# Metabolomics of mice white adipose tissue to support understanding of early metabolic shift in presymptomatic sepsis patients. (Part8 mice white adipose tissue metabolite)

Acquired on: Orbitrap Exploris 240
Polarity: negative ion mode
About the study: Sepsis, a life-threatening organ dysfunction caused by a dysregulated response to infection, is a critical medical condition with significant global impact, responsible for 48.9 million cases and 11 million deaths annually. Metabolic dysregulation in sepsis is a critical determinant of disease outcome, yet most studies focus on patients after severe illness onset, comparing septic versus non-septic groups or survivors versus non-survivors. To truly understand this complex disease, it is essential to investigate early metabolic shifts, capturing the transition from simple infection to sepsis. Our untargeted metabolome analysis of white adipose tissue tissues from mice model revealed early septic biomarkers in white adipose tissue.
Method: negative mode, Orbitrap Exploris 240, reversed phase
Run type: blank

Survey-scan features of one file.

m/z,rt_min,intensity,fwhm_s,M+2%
197.890,6.74,1.5e5,86,-
201.889,6.76,3.1e5,92,-
148.879,6.76,2.2e5,94,-
203.886,6.76,1.8e5,80,-
228.846,6.76,1.6e5,72,-
233.861,6.77,1.4e5,67,-
157.899,6.80,1.4e5,95,-
186.114,6.85,3.8e5,3,-
337.890,6.86,1.2e5,3,-
301.914,6.87,1.8e5,3,-
347.919,6.87,1.7e5,3,-
153.900,6.88,1.3e5,74,-
243.890,6.90,2.0e5,68,-
183.848,6.91,2.5e5,47,-
185.845,6.91,1.7e5,47,-
125.873,6.94,1.3e6,19,-
149.887,6.95,1.7e5,47,-
248.887,6.98,1.3e5,73,-
173.082,7.01,2.7e5,3,-
244.985,7.03,2.3e5,3,-
224.895,7.05,2.2e5,62,-
279.906,7.05,1.4e5,92,-
239.093,7.19,1.6e5,3,-
298.943,7.24,1.0e6,3,-
138.020,7.25,9.4e5,3,-
211.098,7.25,1.9e5,4,-
183.005,7.25,1.3e5,3,-
185.082,7.26,1.4e5,3,-
309.963,7.27,1.3e6,3,8
299.935,7.27,9.1e5,3,36
289.906,7.27,1.4e5,3,-
187.098,7.29,3.0e6,3,-
223.028,7.29,1.8e6,3,-
339.956,7.29,1.2e6,3,11
241.039,7.29,6.5e5,3,-
329.927,7.29,5.3e5,3,40
482.056,7.29,2.6e5,3,-
224.027,7.29,2.3e5,3,-
225.025,7.29,1.8e5,3,-
171.103,7.32,6.5e5,3,-
348.051,7.32,1.7e5,3,-
338.023,7.32,1.5e5,3,-
100.934,7.36,1.3e6,37,-
299.026,7.37,1.4e5,3,-
214.145,7.37,1.3e5,3,-
112.986,7.39,3.3e6,91,-
412.207,7.39,1.4e6,3,-
361.209,7.39,8.6e5,3,-
344.219,7.39,5.0e5,3,-
334.190,7.39,3.3e5,3,34
298.214,7.39,3.0e5,3,-
253.192,7.39,2.1e5,3,-
385.961,7.40,1.5e6,3,11
223.028,7.40,1.0e6,3,-
375.933,7.40,5.2e5,3,44
241.039,7.40,3.0e5,3,-
236.096,7.40,2.0e5,3,-
357.966,7.40,1.7e5,3,-
224.027,7.40,1.4e5,3,-
398.939,7.40,1.2e5,3,-
287.198,7.41,1.3e5,3,-
309.101,7.45,2.4e5,3,-
201.113,7.50,2.7e5,3,-
248.960,7.50,2.3e5,104,-
165.979,7.50,1.4e5,3,-
68.996,7.55,1.3e6,51,-
228.160,7.56,1.8e5,3,-
250.976,7.60,2.5e5,3,-
134.987,7.60,1.6e5,3,-
68.996,7.63,1.4e6,24,-
309.102,7.64,2.3e5,3,-
399.977,7.64,1.9e5,11,-
100.934,7.68,1.8e6,12,-
299.198,7.68,1.4e5,3,-
215.129,7.69,2.0e5,3,-
242.176,7.73,1.3e6,3,-
387.099,7.73,2.5e5,3,-
426.952,7.73,2.1e5,3,26
481.962,7.73,1.4e5,4,-
413.975,7.74,2.7e6,3,15
403.946,7.74,8.7e5,3,49
297.047,7.74,6.2e5,3,-
411.980,7.74,1.6e5,3,-
281.027,7.74,1.4e5,3,-
459.980,7.80,4.6e5,3,-
449.952,7.80,1.9e5,5,-
383.982,7.83,1.1e7,3,11
373.953,7.83,4.6e6,3,43
396.960,7.83,1.0e6,3,17
381.987,7.83,6.3e5,3,-
451.970,7.83,4.8e5,3,-
363.924,7.83,2.8e5,3,-
371.958,7.83,2.8e5,3,-
427.989,7.83,2.6e5,3,-
370.003,7.83,2.3e5,3,-
365.921,7.83,2.2e5,3,-
355.029,7.83,2.1e5,3,-
400.972,7.83,1.9e5,3,-
377.947,7.83,1.7e5,3,-
484.915,7.83,1.4e5,2,-
